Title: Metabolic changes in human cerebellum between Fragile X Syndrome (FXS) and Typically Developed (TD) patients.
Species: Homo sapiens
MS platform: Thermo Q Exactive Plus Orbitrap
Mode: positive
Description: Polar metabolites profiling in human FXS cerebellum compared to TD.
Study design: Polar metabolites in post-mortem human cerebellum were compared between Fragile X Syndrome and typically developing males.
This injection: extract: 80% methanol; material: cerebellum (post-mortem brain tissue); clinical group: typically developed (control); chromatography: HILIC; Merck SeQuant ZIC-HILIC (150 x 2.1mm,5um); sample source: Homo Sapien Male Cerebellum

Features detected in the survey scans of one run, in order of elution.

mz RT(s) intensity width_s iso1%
199.011 27 1.5e4 9 -
212.165 28 2.3e4 40 -
165.102 28 2.3e4 35 -
154.053 28 2.1e4 18 -
220.040 28 2.1e4 9 -
544.457 28 1.9e4 10 -
156.102 28 1.9e4 9 -
126.066 30 2.6e4 10 -
223.119 30 2.4e4 23 -
168.113 30 2.3e4 26 -
296.046 30 2.2e4 22 -
438.379 30 2.1e4 16 -
240.243 30 2.0e4 15 -
153.091 30 1.9e4 25 -
201.160 30 1.9e4 9 -
212.106 31 4.2e4 13 -
88.079 31 4.0e4 40 -
205.086 31 3.0e4 73 -
159.157 31 2.0e4 13 -
187.181 31 1.9e4 18 -
141.102 31 1.7e4 9 -
130.163 33 4.8e4 13 -
171.146 33 4.7e4 83 -
180.159 33 3.0e4 20 -
152.071 33 2.7e4 20 -
128.071 33 2.7e4 29 -
164.107 33 2.3e4 50 -
116.144 33 2.2e4 16 -
369.384 33 2.1e4 15 -
308.279 34 2.7e4 102 -
370.233 34 2.4e4 45 -
100.040 34 2.1e4 10 -
113.112 35 4.3e4 23 -
180.067 35 3.1e4 92 -
188.092 35 2.1e4 10 -
130.154 37 5.5e4 26 -
216.123 37 3.2e4 26 -
143.118 37 2.7e4 54 -
131.156 37 2.7e4 40 -
686.201 37 2.4e4 40 -
210.029 37 2.4e4 16 -
372.347 37 1.8e4 9 -
157.984 37 1.7e4 12 -
848.768 38 2.3e4 38 -
222.149 38 2.1e4 13 -
193.122 38 2.1e4 23 -
112.018 40 2.7e4 15 -
137.025 40 2.2e4 7 -
158.100 40 1.6e4 9 -
156.077 41 3.0e4 16 -
796.540 41 2.5e4 40 -
377.229 41 2.4e4 47 -
166.123 41 2.0e4 26 -
200.165 43 2.6e4 44 -
211.169 43 2.3e4 23 -
240.143 43 2.1e4 22 -
155.047 44 3.1e4 47 -
153.102 44 2.4e4 22 -
437.345 44 1.9e4 6 -
577.567 44 1.8e4 12 -
208.133 44 1.6e4 10 -
219.174 46 2.5e4 22 -
212.081 46 2.2e4 31 -
100.051 46 1.8e4 26 -
431.330 46 1.7e4 10 -
364.342 46 1.5e4 12 -
220.040 47 4.0e4 20 -
156.102 47 2.6e4 20 -
84.064 47 2.5e4 48 -
244.227 47 2.4e4 23 -
170.065 47 2.0e4 16 -
836.769 47 1.9e4 20 -
206.083 49 2.9e4 9 -
126.103 49 2.7e4 42 -
160.984 49 2.0e4 47 -
78.956 49 1.9e4 28 -
173.165 49 1.8e4 31 -
89.080 50 2.2e5 18 -
124.087 50 4.7e4 6 -
600.468 50 2.3e4 20 -
227.176 50 2.1e4 23 -
202.144 50 1.8e4 20 -
123.079 50 1.8e4 22 -
382.041 52 3.5e4 19 -
233.915 52 3.0e4 12 -
189.122 52 2.4e4 41 -
296.045 52 1.9e4 13 -
150.113 53 3.2e4 13 -
445.334 53 2.6e4 47 -
258.170 53 2.3e4 26 -
350.326 53 2.0e4 19 -
149.060 54 3.0e4 34 -
174.149 54 2.2e4 15 -
187.122 54 1.7e4 12 -
124.087 56 5.4e4 9 -
162.907 56 2.8e4 50 -
667.642 56 2.5e4 13 -
198.185 57 2.5e4 31 -
139.087 57 2.2e4 40 -
170.154 57 1.9e4 22 -
113.104 59 3.9e4 57 -
219.175 59 2.3e4 28 -
138.066 59 2.2e4 35 -
100.040 59 1.8e4 12 -
198.124 59 1.7e4 15 -
87.056 60 2.3e4 19 -
188.092 60 2.1e4 35 -
120.089 60 1.9e4 15 -
422.384 60 1.9e4 7 -
388.211 60 1.7e4 16 -
134.081 62 4.8e4 19 -
212.106 62 3.9e4 13 -
124.076 62 2.7e4 38 -
294.227 62 2.5e4 54 -
258.243 62 2.0e4 13 -
297.243 62 1.9e4 12 -
124.087 63 6.1e4 15 -
753.517 63 2.9e4 56 -
433.254 63 2.3e4 15 -
115.122 63 2.3e4 12 -
211.200 63 1.8e4 31 -
561.571 63 1.7e4 15 -
182.009 65 2.2e4 40 -
394.353 65 2.0e4 10 -
153.102 65 2.0e4 7 -
372.347 65 1.9e4 25 -
235.913 66 7.2e4 12 -
74.100 66 4.4e4 12 -
150.128 66 2.4e4 32 -
172.112 66 2.4e4 31 -
936.893 66 2.4e4 18 -
127.073 68 2.2e4 15 -
220.170 68 2.1e4 19 -
112.100 68 2.0e4 19 -
123.079 68 1.9e4 9 -
242.175 68 1.8e4 15 -
356.279 68 1.6e4 10 -
150.113 69 2.7e4 38 -
168.123 69 2.5e4 40 -
193.122 69 2.0e4 9 -
137.025 69 1.8e4 15 -
610.576 71 3.6e4 23 -
556.442 71 2.9e4 63 -
129.066 71 2.7e4 37 -
510.436 71 2.2e4 16 -
195.138 71 2.1e4 10 -
74.099 72 5.2e4 26 -
156.077 72 2.0e4 13 -
225.123 72 2.0e4 10 -
166.123 72 2.0e4 21 -
176.092 74 2.9e4 54 -
186.149 74 2.7e4 51 -
392.287 74 2.6e4 26 -
822.753 74 2.0e4 12 -
611.184 74 2.0e4 13 -
150.007 74 1.8e4 10 -
297.160 74 1.6e4 12 -
370.233 75 2.7e4 47 -
82.066 75 2.6e4 48 -
240.142 75 2.6e4 22 -
165.102 75 2.4e4 18 -
294.206 75 2.4e4 48 -
577.468 75 2.3e4 73 -
149.096 75 2.2e4 22 -
115.954 75 1.9e4 19 -
88.022 76 2.3e5 37 -
159.169 76 2.0e4 10 -
133.101 76 1.8e4 10 -
96.064 78 3.0e4 95 -
202.108 78 2.9e4 107 -
193.095 78 2.8e4 35 -
235.080 78 2.8e4 73 -
403.299 78 2.6e4 25 -
285.335 78 2.5e4 19 -
206.083 78 2.0e4 18 -
98.097 79 2.1e5 31 -
124.087 79 6.1e4 10 -
134.081 79 4.5e4 13 -
126.066 79 3.2e4 9 -
600.468 79 2.4e4 12 -
283.165 79 2.2e4 13 -
74.103 79 2.1e4 15 -
212.085 81 5.6e4 32 -
79.042 81 3.0e4 75 -
241.180 81 2.8e4 40 -
796.541 81 2.8e4 23 -
75.056 81 2.4e4 12 -
153.091 81 2.1e4 10 -
100.051 81 2.1e4 16 -
141.091 81 1.9e4 25 -
194.129 81 1.6e4 12 -
166.086 82 2.9e4 76 -
129.139 82 2.3e4 73 -
126.103 82 1.9e4 7 -
278.211 82 1.6e4 19 -
187.122 82 1.5e4 10 -
382.041 84 6.1e4 7 -
156.158 84 3.0e4 47 -
140.082 84 2.6e4 42 -
140.143 84 2.4e4 12 -
